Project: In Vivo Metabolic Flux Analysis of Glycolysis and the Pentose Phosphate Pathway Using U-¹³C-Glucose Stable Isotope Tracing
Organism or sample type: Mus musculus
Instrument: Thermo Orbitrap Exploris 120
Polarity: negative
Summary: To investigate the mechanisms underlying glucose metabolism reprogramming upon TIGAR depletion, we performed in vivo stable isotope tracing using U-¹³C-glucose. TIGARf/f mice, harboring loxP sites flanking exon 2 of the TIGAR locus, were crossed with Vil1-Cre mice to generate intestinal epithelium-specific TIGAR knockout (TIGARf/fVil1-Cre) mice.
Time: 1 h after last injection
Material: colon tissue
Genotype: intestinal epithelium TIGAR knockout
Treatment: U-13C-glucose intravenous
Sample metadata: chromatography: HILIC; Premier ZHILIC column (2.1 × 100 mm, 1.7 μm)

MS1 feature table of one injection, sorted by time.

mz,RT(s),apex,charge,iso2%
93.648,209,3.1e5,-,-
590.832,209,2.8e5,-,-
534.883,209,2.6e5,-,-
826.856,209,2.5e5,-,-
622.831,209,2.4e5,-,-
202.079,209,1.8e6,1,-
1038.783,209,1.3e6,1,78
203.087,209,1.3e6,-,-
356.941,209,9.6e5,1,-
338.929,209,4.8e5,-,-
72.098,209,4.6e5,-,-
328.901,209,3.8e5,-,-
142.975,209,3.5e5,-,-
82.984,209,2.8e5,-,-
846.826,210,1.2e6,-,-
201.071,210,5.7e5,-,-
436.906,210,2.7e5,-,-
506.888,210,3.5e5,-,-
396.979,210,3.1e5,-,-
818.785,210,2.1e5,-,-
784.788,210,9.9e5,1,-
141.017,211,1.7e6,-,-
882.765,211,8.1e5,-,-
158.996,211,5.9e5,-,-
299.003,211,3.1e5,-,-
494.957,211,2.7e5,1,-
256.972,211,2.3e5,-,-
73.030,211,2.2e5,-,-
532.925,211,4.9e5,1,-
630.902,211,5.8e5,1,-
728.879,211,3.8e5,-,-
686.811,212,1.1e6,1,47
884.763,212,5.2e5,-,-
201.025,212,1.1e6,1,-
310.934,212,3.6e5,-,-
604.865,212,2.8e5,-,-
786.786,212,5.2e5,-,-
157.994,212,1.5e6,-,-
434.948,212,8.3e5,-,-
436.946,212,2.3e5,-,-
632.900,212,2.1e5,-,-
201.026,213,1.1e6,1,-
336.971,213,1.1e6,-,-
238.994,213,6.3e5,-,-
208.119,213,2.3e5,-,-
112.052,213,4.0e5,-,-
223.082,214,4.8e5,1,-
419.064,214,1.0e6,1,4
418.067,214,2.5e5,-,-
112.052,215,3.7e5,-,-
88.040,215,4.8e5,-,-
459.221,215,2.3e5,1,-
235.974,215,5.5e5,-,-
115.051,215,3.5e5,-,-
221.031,216,1.3e6,1,14
151.018,216,2.8e5,-,-
208.119,216,5.6e5,1,-
242.044,216,6.0e5,1,-
85.029,216,2.6e5,-,-
85.004,216,4.8e5,-,-
119.017,216,4.7e5,-,-
670.837,216,2.3e5,-,-
112.052,217,4.0e5,-,-
134.047,217,3.2e5,-,-
132.946,217,2.8e5,-,-
201.124,218,2.2e5,1,-
159.965,218,4.6e5,-,-
87.009,218,2.9e5,-,-
102.056,219,5.2e5,1,-
132.946,220,2.9e5,-,-
116.929,221,3.3e5,-,-
173.057,221,5.1e5,1,12
170.046,221,2.3e5,-,-
172.958,222,4.8e5,-,-
146.082,222,3.1e5,-,-
105.019,222,1.2e6,-,-
92.034,222,5.4e5,-,-
191.020,222,4.2e5,-,-
112.052,222,3.9e5,-,-
166.029,223,1.1e6,1,5
154.947,223,6.7e5,-,-
170.046,223,4.9e5,1,-
87.009,223,1.7e6,1,1
173.009,223,9.7e5,-,-
242.044,223,9.3e5,1,-
99.009,223,4.3e5,1,-
108.029,223,4.2e5,-,-
101.024,223,3.4e5,1,-
105.019,223,1.7e6,1,5
142.999,223,1.3e6,-,-
129.019,223,1.0e6,1,-
332.099,223,3.2e5,1,-
262.093,223,2.6e5,1,-
72.993,223,2.5e5,-,-
196.994,223,2.5e5,-,-
220.119,223,3.7e5,1,-
290.088,223,3.2e5,-,-
199.001,223,2.5e5,-,-
146.082,224,1.3e6,1,-
191.020,224,4.6e5,-,-
